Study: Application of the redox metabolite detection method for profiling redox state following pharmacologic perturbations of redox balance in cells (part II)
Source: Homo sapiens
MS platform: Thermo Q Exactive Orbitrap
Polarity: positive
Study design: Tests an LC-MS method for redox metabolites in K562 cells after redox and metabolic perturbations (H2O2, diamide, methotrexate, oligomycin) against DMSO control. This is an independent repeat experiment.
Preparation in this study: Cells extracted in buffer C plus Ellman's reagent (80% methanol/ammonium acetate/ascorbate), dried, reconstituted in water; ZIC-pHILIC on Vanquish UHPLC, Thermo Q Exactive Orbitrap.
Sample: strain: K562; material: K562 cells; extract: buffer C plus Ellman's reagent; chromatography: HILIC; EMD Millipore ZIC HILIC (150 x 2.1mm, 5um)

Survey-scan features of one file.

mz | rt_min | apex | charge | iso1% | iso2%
617.947 | 12.29 | 1.4e5 | - | - | -
709.647 | 12.32 | 2.4e5 | - | - | -
603.937 | 12.32 | 1.5e5 | - | - | -
371.013 | 12.32 | 1.2e5 | - | - | -
241.154 | 12.32 | 1.1e5 | - | - | -
845.960 | 12.32 | 7.8e4 | - | - | -
628.065 | 12.32 | 7.5e4 | - | - | -
464.372 | 12.32 | 6.7e4 | - | - | -
823.985 | 12.32 | 6.5e4 | - | - | -
250.187 | 12.32 | 5.6e4 | - | - | -
527.957 | 12.32 | 5.0e4 | - | - | -
193.143 | 12.32 | 4.8e4 | - | - | -
867.940 | 12.32 | 4.8e4 | - | - | -
827.920 | 12.36 | 2.2e5 | 2 | 90 | -
191.139 | 12.36 | 1.7e5 | - | - | -
507.961 | 12.36 | 1.5e5 | - | - | -
521.937 | 12.36 | 1.2e5 | - | - | -
546.986 | 12.36 | 9.7e4 | - | - | -
404.024 | 12.36 | 9.2e4 | - | - | -
522.987 | 12.36 | 8.9e4 | - | - | -
257.153 | 12.36 | 8.4e4 | - | - | -
617.063 | 12.36 | 7.6e4 | - | - | -
351.150 | 12.36 | 7.1e4 | - | - | -
278.202 | 12.36 | 6.2e4 | - | - | -
265.179 | 12.36 | 5.7e4 | - | - | -
221.149 | 12.36 | 5.2e4 | - | - | -
374.062 | 12.36 | 5.1e4 | - | - | -
129.066 | 12.36 | 5.0e4 | - | - | -
209.153 | 12.36 | 5.0e4 | - | - | -
192.123 | 12.36 | 4.9e4 | - | - | -
369.249 | 12.40 | 9.1e5 | 1 | 19 | -
709.933 | 12.40 | 8.4e5 | - | - | -
306.092 | 12.40 | 3.3e5 | - | - | -
185.128 | 12.40 | 2.0e5 | - | - | -
353.002 | 12.40 | 1.5e5 | - | - | -
527.939 | 12.40 | 1.5e5 | - | - | -
616.080 | 12.40 | 1.5e5 | - | - | -
112.050 | 12.40 | 9.7e4 | - | - | -
328.074 | 12.40 | 8.7e4 | - | - | -
131.162 | 12.40 | 6.6e4 | - | - | -
392.995 | 12.40 | 6.2e4 | - | - | -
177.113 | 12.40 | 5.7e4 | - | - | -
172.133 | 12.40 | 5.4e4 | - | - | -
149.059 | 12.40 | 5.0e4 | - | - | -
172.097 | 12.40 | 5.0e4 | - | - | -
150.026 | 12.40 | 4.8e4 | - | - | -
530.973 | 12.40 | 4.7e4 | - | - | -
710.076 | 12.43 | 7.1e5 | - | - | -
709.790 | 12.43 | 5.6e5 | - | - | -
710.363 | 12.43 | 3.7e5 | - | - | -
828.088 | 12.43 | 2.8e5 | - | - | -
495.075 | 12.43 | 1.2e5 | - | - | -
179.128 | 12.43 | 1.1e5 | - | - | -
625.920 | 12.43 | 7.5e4 | - | - | -
517.057 | 12.43 | 7.4e4 | - | - | -
828.755 | 12.43 | 6.9e4 | - | - | -
164.930 | 12.43 | 6.3e4 | - | - | -
149.117 | 12.43 | 5.7e4 | - | - | -
128.953 | 12.43 | 5.1e4 | - | - | -
163.107 | 12.43 | 4.9e4 | - | - | -
141.091 | 12.43 | 4.9e4 | - | - | -
344.184 | 12.47 | 3.1e5 | 1 | 13 | -
155.079 | 12.47 | 3.0e5 | - | - | -
70.065 | 12.47 | 2.9e5 | - | - | -
177.061 | 12.47 | 1.2e5 | - | - | -
406.948 | 12.47 | 7.8e4 | - | - | -
275.037 | 12.47 | 6.5e4 | - | - | -
128.070 | 12.47 | 5.7e4 | - | - | -
203.006 | 12.47 | 5.2e4 | - | - | -
357.249 | 12.51 | 4.9e5 | 1 | 18 | -
236.998 | 12.54 | 6.0e4 | - | - | -
383.013 | 12.54 | 5.3e4 | - | - | -
178.122 | 12.54 | 4.5e4 | - | - | -
424.101 | 12.58 | 7.6e5 | 1 | 19 | -
384.966 | 12.58 | 2.2e5 | - | - | -
446.083 | 12.58 | 1.3e5 | - | - | -
302.989 | 12.58 | 5.1e4 | - | - | -
189.134 | 12.61 | 4.5e5 | - | - | -
988.350 | 12.61 | 8.4e4 | - | - | -
270.148 | 12.61 | 7.5e4 | - | - | -
139.112 | 12.61 | 6.4e4 | - | - | -
235.080 | 12.61 | 6.1e4 | - | - | -
401.024 | 12.61 | 4.8e4 | - | - | -
988.405 | 12.69 | 6.2e4 | - | - | -
237.017 | 12.69 | 5.6e4 | - | - | -
281.007 | 12.69 | 5.5e4 | - | - | -
144.102 | 12.72 | 5.7e5 | - | - | -
442.958 | 12.72 | 2.7e5 | - | - | -
278.974 | 12.72 | 2.0e5 | - | - | -
477.968 | 12.72 | 1.5e5 | - | - | -
827.753 | 12.72 | 9.2e4 | - | - | -
176.961 | 12.72 | 8.1e4 | - | - | -
291.639 | 12.72 | 8.1e4 | - | - | -
284.991 | 12.72 | 8.0e4 | - | - | -
220.925 | 12.72 | 7.6e4 | - | - | -
400.243 | 12.72 | 6.3e4 | - | - | -
476.934 | 12.72 | 6.1e4 | - | - | -
570.998 | 12.72 | 5.3e4 | - | - | -
447.346 | 12.72 | 5.2e4 | - | - | -
406.144 | 12.72 | 5.0e4 | - | - | -
234.076 | 12.76 | 9.0e5 | - | - | -
320.000 | 12.76 | 3.1e5 | - | - | -
304.023 | 12.76 | 2.8e5 | 1 | 17 | 21
464.940 | 12.76 | 2.2e5 | - | - | -
376.950 | 12.76 | 1.9e5 | - | - | -
345.049 | 12.76 | 1.7e5 | 1 | 26 | -
483.972 | 12.76 | 1.7e5 | - | - | -
499.950 | 12.76 | 1.7e5 | - | - | -
828.589 | 12.76 | 1.6e5 | - | - | -
243.157 | 12.76 | 1.5e5 | - | - | -
988.936 | 12.76 | 1.4e5 | - | - | -
296.984 | 12.76 | 1.3e5 | - | - | -
181.990 | 12.76 | 1.3e5 | - | - | -
322.033 | 12.76 | 1.1e5 | - | - | -
313.175 | 12.76 | 1.1e5 | - | - | -
259.938 | 12.76 | 9.9e4 | - | - | -
663.921 | 12.76 | 7.9e4 | - | - | -
679.898 | 12.76 | 7.8e4 | - | - | -
232.042 | 12.76 | 7.3e4 | - | - | -
562.904 | 12.76 | 5.6e4 | - | - | -
578.882 | 12.76 | 5.5e4 | - | - | -
193.133 | 12.76 | 5.0e4 | - | - | -
353.935 | 12.76 | 4.6e4 | - | - | -
357.906 | 12.76 | 4.5e4 | - | - | -
206.055 | 12.80 | 2.6e5 | - | - | -
988.583 | 12.80 | 1.8e5 | - | - | -
933.607 | 12.80 | 1.6e5 | - | - | -
183.110 | 12.80 | 1.1e5 | - | - | -
262.906 | 12.80 | 1.1e5 | - | - | -
988.879 | 12.80 | 9.7e4 | - | - | -
398.933 | 12.80 | 9.2e4 | - | - | -
436.941 | 12.80 | 8.4e4 | - | - | -
316.187 | 12.80 | 8.4e4 | - | - | -
458.921 | 12.80 | 7.7e4 | - | - | -
461.990 | 12.80 | 5.4e4 | - | - | -
455.883 | 12.80 | 5.0e4 | - | - | -
142.948 | 12.83 | 4.7e5 | - | - | -
130.086 | 12.83 | 3.6e5 | - | - | -
988.760 | 12.83 | 2.6e5 | - | - | -
933.662 | 12.83 | 2.4e5 | - | - | -
175.144 | 12.83 | 1.8e5 | - | - | -
934.054 | 12.83 | 1.6e5 | - | - | -
112.112 | 12.83 | 1.4e5 | - | - | -
360.973 | 12.83 | 1.2e5 | - | - | -
382.955 | 12.83 | 1.0e5 | - | - | -
177.102 | 12.83 | 8.9e4 | - | - | -
164.067 | 12.83 | 6.6e4 | - | - | -
110.071 | 12.83 | 6.5e4 | - | - | -
402.000 | 12.83 | 5.6e4 | - | - | -
203.052 | 12.83 | 5.3e4 | - | - | -
147.162 | 12.83 | 5.2e4 | - | - | -
356.157 | 12.83 | 4.9e4 | - | - | -
392.129 | 12.83 | 4.7e4 | - | - | -
160.075 | 12.87 | 4.0e5 | 1 | 14 | -
933.718 | 12.87 | 2.1e5 | - | - | -
933.941 | 12.87 | 1.8e5 | - | - | -
933.997 | 12.87 | 1.4e5 | - | - | -
363.923 | 12.87 | 1.3e5 | - | - | -
988.820 | 12.87 | 1.3e5 | - | - | -
989.056 | 12.87 | 6.3e4 | - | - | -
333.085 | 12.87 | 4.7e4 | - | - | -
214.032 | 12.87 | 4.6e4 | - | - | -
933.886 | 12.90 | 2.4e5 | - | - | -
933.775 | 12.90 | 2.0e5 | - | - | -
476.078 | 12.90 | 9.2e4 | - | - | -
250.050 | 12.90 | 8.5e4 | - | - | -
261.120 | 12.90 | 8.2e4 | - | - | -
302.989 | 12.90 | 5.5e4 | - | - | -
319.160 | 12.90 | 5.4e4 | - | - | -
603.023 | 12.94 | 5.4e5 | 1 | 16 | -
625.004 | 12.94 | 2.4e5 | - | - | -
581.040 | 12.94 | 1.7e5 | - | - | -
884.734 | 12.94 | 1.5e5 | - | - | -
621.066 | 12.94 | 1.1e5 | - | - | -
884.945 | 12.94 | 9.0e4 | - | - | -
598.067 | 12.98 | 7.3e5 | 1 | 17 | 4
422.035 | 12.98 | 2.6e5 | - | - | -
988.466 | 12.98 | 1.8e5 | - | - | -
884.681 | 12.98 | 1.1e5 | - | - | -
131.162 | 12.98 | 5.0e4 | - | - | -
988.701 | 13.01 | 2.3e5 | - | - | -
933.829 | 13.01 | 2.2e5 | - | - | -
934.108 | 13.01 | 1.1e5 | - | - | -
562.992 | 13.01 | 8.0e4 | - | - | -
884.785 | 13.01 | 6.9e4 | - | - | -
448.362 | 13.01 | 4.9e4 | - | - | -
611.183 | 13.01 | 4.6e4 | - | - | -
563.976 | 13.05 | 4.5e5 | 1 | 23 | 15
988.643 | 13.05 | 2.2e5 | - | - | -
988.525 | 13.05 | 1.8e5 | - | - | -
643.943 | 13.05 | 1.6e5 | - | - | -
545.982 | 13.05 | 1.6e5 | - | - | -
586.993 | 13.05 | 1.3e5 | - | - | -
665.924 | 13.05 | 9.8e4 | - | - | -
139.018 | 13.05 | 4.9e4 | - | - | -
545.964 | 13.09 | 4.1e5 | 1 | 26 | -
561.943 | 13.09 | 1.6e5 | - | - | -
988.937 | 13.09 | 9.0e4 | - | - | -
203.150 | 13.09 | 5.3e4 | - | - | -
287.221 | 13.09 | 5.0e4 | - | - | -
